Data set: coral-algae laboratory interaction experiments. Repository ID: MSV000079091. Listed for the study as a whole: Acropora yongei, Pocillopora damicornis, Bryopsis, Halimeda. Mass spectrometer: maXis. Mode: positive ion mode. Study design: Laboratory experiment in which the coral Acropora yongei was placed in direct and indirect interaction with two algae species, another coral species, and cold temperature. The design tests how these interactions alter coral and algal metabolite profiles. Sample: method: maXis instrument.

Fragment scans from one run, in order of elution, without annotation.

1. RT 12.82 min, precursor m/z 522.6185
mz,intensity
520.577,100
520.336,25
453.195,21
387.044,21
379.218,23
320.949,31
301.333,26
298.166,24
280.281,27
253.271,22
240.110,21
226.944,21
200.213,21
178.169,22

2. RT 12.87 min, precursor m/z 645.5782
mz,intensity
645.569,92
643.558,43
642.537,28
531.515,29
517.481,23
459.392,26
446.376,27
445.364,55
431.343,100
293.157,22
291.237,23
265.957,31
226.964,33
136.107,22

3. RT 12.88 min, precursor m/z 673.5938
mz,intensity
671.483,54
670.622,100
670.580,67
660.952,46
527.489,58
499.431,58
445.341,45
283.044,46
275.162,45
270.975,46
265.957,99
226.947,67
166.116,45
158.961,70

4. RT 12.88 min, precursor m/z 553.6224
mz,intensity
551.629,37
550.629,86
509.551,58
508.543,100
496.532,31
465.509,24
464.518,33
313.174,24
299.922,23
284.336,26
282.309,23
254.280,46
226.954,36
216.924,42

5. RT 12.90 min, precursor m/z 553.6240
mz,intensity
551.624,44
550.630,37
510.542,40
509.553,34
508.545,100
310.367,25
294.955,25
282.318,33
266.249,21
255.278,28
254.290,45
226.954,37
158.968,37
156.193,21

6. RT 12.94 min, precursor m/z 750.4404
mz,intensity
748.817,13
747.837,12
712.365,11
711.458,12
711.384,58
710.457,13
710.389,35
709.384,100
611.456,12
377.311,11
363.272,10
270.966,12
226.946,11
158.968,16

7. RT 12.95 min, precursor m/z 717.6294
mz,intensity
715.632,53
543.480,44
503.423,69
473.411,66
466.850,40
459.350,41
447.369,43
445.360,54
431.359,65
362.927,54
361.323,44
226.954,100
213.136,44
177.089,40

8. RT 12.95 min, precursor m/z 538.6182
mz,intensity
524.499,31
494.576,31
493.548,31
492.558,33
482.530,46
299.222,33
286.921,35
269.307,30
268.306,51
254.281,100
241.276,31
240.258,32
238.944,33
226.971,36

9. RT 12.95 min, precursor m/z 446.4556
mz,intensity
429.321,64
390.283,58
381.309,93
311.103,52
279.892,60
244.073,63
242.922,64
226.957,56
184.120,58
175.033,55
174.939,62
158.966,100
137.058,75
107.085,64

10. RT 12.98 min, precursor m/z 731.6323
mz,intensity
731.625,52
729.593,100
573.424,36
527.363,38
474.394,42
367.254,39
256.962,45
231.108,39
226.945,86
225.138,36
185.921,42
167.102,36
158.969,47
121.063,36

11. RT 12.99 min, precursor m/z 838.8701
mz,intensity
648.563,12
641.347,13
638.295,13
567.882,12
566.892,23
498.896,25
496.910,12
431.911,17
430.913,91
362.928,100
294.942,22
226.956,43
158.965,17
132.990,16

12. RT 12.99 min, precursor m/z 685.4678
mz,intensity
683.412,67
682.596,44
682.430,100
664.621,38
461.377,33
459.380,35
383.154,38
382.139,70
307.104,35
273.145,35
226.942,40
209.078,34
198.963,38
192.099,32

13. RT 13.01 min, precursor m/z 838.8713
mz,intensity
802.283,14
682.770,12
498.890,55
431.918,14
430.916,100
367.095,13
362.926,79
345.222,12
333.978,12
320.235,15
294.936,27
262.947,12
226.998,13
226.953,30

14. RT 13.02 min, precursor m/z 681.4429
mz,intensity
679.554,34
664.633,34
614.551,33
408.946,30
381.143,46
373.184,34
362.916,31
349.171,30
270.977,46
258.277,47
226.942,31
216.930,43
171.123,34
147.119,100

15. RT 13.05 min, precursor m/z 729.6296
mz,intensity
727.374,59
687.451,54
686.452,100
685.445,58
577.757,50
499.373,43
480.965,41
445.369,66
404.376,41
256.972,42
226.969,51
226.946,55
223.129,47
191.161,42

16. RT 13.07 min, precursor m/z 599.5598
mz,intensity
597.394,47
597.253,47
565.359,76
555.541,68
534.836,54
463.371,83
456.682,52
410.818,49
391.226,60
276.871,46
243.937,70
226.950,100
213.038,47
94.069,47

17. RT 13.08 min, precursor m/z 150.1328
mz,intensity
136.098,27
135.102,93
134.098,33
122.084,33
121.073,30
120.077,100
119.067,24
117.053,33
108.054,26
106.073,28
105.060,33
96.079,29
94.059,29
92.036,30

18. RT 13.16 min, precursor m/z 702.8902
mz,intensity
430.911,15
363.926,3
362.927,45
294.940,12
228.952,5
227.952,3
226.951,100
158.963,13

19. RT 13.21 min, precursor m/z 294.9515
mz,intensity
266.164,27
250.151,18
229.104,64
159.970,43
158.965,52
90.974,100

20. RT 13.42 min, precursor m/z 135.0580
mz,intensity
131.041,25
124.977,63
122.947,50
121.093,44
120.935,21
118.917,39
116.930,100
115.046,50
106.071,38
97.930,32
58.972,37

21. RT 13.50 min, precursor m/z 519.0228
mz,intensity
507.477,70
499.012,90
490.001,56
480.489,50
451.489,60
442.981,76
442.487,100
434.312,50
433.487,47
424.489,80
421.827,48
406.846,50
396.102,52
95.005,53

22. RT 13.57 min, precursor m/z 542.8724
mz,intensity
520.396,27
451.493,52
450.821,27
442.494,45
428.866,26
410.845,82
404.483,34
395.989,31
395.485,100
391.891,29
386.476,53
368.988,41
332.852,29
150.966,54

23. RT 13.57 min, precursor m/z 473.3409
mz,intensity
442.840,67
430.905,53
426.759,55
420.791,53
397.837,55
390.825,59
385.810,60
385.393,55
370.833,69
357.862,52
341.806,60
287.838,54
268.127,100
213.058,54

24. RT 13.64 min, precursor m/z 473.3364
mz,intensity
414.855,96
412.872,90
410.841,83
406.420,73
394.858,97
393.857,80
388.862,79
378.762,86
373.771,79
372.369,82
364.827,82
331.369,73
326.857,83
200.055,100

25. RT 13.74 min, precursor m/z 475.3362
mz,intensity
404.842,44
397.356,50
396.825,67
391.315,48
381.809,45
380.842,53
378.852,44
377.860,57
362.317,47
362.135,57
354.877,48
268.143,45
223.934,50
200.061,100

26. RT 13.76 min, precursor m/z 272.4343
mz,intensity
269.913,29
260.909,29
257.967,37
235.945,32
234.952,69
233.898,31
229.912,31
226.034,29
216.940,73
215.885,52
214.918,64
209.046,31
207.886,28
198.930,100

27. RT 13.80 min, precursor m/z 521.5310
mz,intensity
499.518,33
498.995,34
498.497,95
489.501,34
489.494,45
480.993,31
480.476,36
451.508,46
442.480,100
424.471,40
404.843,33
395.482,47
386.466,53
332.906,37

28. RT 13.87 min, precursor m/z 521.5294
mz,intensity
507.512,64
498.992,54
498.494,100
489.498,47
480.493,39
451.491,34
448.289,32
443.034,31
442.479,73
420.104,33
418.846,31
418.260,33
410.284,33
377.955,34

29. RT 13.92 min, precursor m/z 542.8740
mz,intensity
498.498,32
451.480,43
443.496,34
442.680,33
442.490,47
442.429,32
428.847,54
424.471,59
411.849,58
410.910,35
410.842,95
395.486,100
392.829,34
94.881,32

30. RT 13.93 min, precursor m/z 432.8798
mz,intensity
414.848,100
396.848,75
380.851,76
375.357,55
374.841,54
374.368,70
372.942,49
366.885,63
358.343,55
357.343,49
352.127,58
347.335,87
331.895,51
329.180,59
